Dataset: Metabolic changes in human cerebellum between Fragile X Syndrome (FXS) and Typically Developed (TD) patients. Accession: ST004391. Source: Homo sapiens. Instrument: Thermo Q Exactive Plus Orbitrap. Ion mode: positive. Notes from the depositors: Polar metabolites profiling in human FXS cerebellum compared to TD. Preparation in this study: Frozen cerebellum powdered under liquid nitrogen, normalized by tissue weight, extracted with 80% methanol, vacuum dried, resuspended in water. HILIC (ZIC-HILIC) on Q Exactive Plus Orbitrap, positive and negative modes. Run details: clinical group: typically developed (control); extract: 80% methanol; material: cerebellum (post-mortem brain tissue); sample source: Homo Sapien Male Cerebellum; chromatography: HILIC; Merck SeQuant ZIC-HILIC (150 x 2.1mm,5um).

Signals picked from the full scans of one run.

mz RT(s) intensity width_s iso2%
133.061 345 8.0e4 10 -
357.024 345 8.0e4 9 -
134.031 345 7.7e4 13 -
500.319 345 6.7e4 16 -
356.191 345 5.2e4 13 -
257.147 345 4.8e4 9 -
115.954 345 4.0e4 77 -
328.160 346 2.8e5 20 -
279.134 346 2.6e5 28 -
96.081 346 2.4e5 93 -
87.027 346 2.1e5 13 -
473.178 346 1.9e5 12 -
410.067 346 9.4e4 7 -
140.068 346 7.5e4 10 -
142.123 346 7.3e4 35 -
215.103 346 6.3e4 23 -
189.068 346 5.6e4 10 -
341.181 346 5.6e4 17 -
248.089 346 4.8e4 10 -
208.170 346 4.6e4 107 -
218.139 346 4.2e4 13 -
254.111 347 3.3e5 17 -
159.092 347 3.2e5 13 -
151.058 347 3.1e5 12 -
270.085 347 2.3e5 14 -
132.081 347 2.0e5 13 -
310.140 347 2.0e5 22 -
111.021 347 1.5e5 68 -
203.015 347 1.4e5 10 -
355.029 347 1.3e5 10 -
118.093 347 1.2e5 12 -
267.109 347 1.1e5 17 -
377.010 347 1.0e5 10 -
212.105 347 8.9e4 35 -
285.119 347 7.0e4 12 -
298.137 347 5.6e4 13 -
83.086 347 4.9e4 55 -
122.072 347 4.7e4 52 -
663.453 347 3.5e4 12 -
430.389 347 3.4e4 16 -
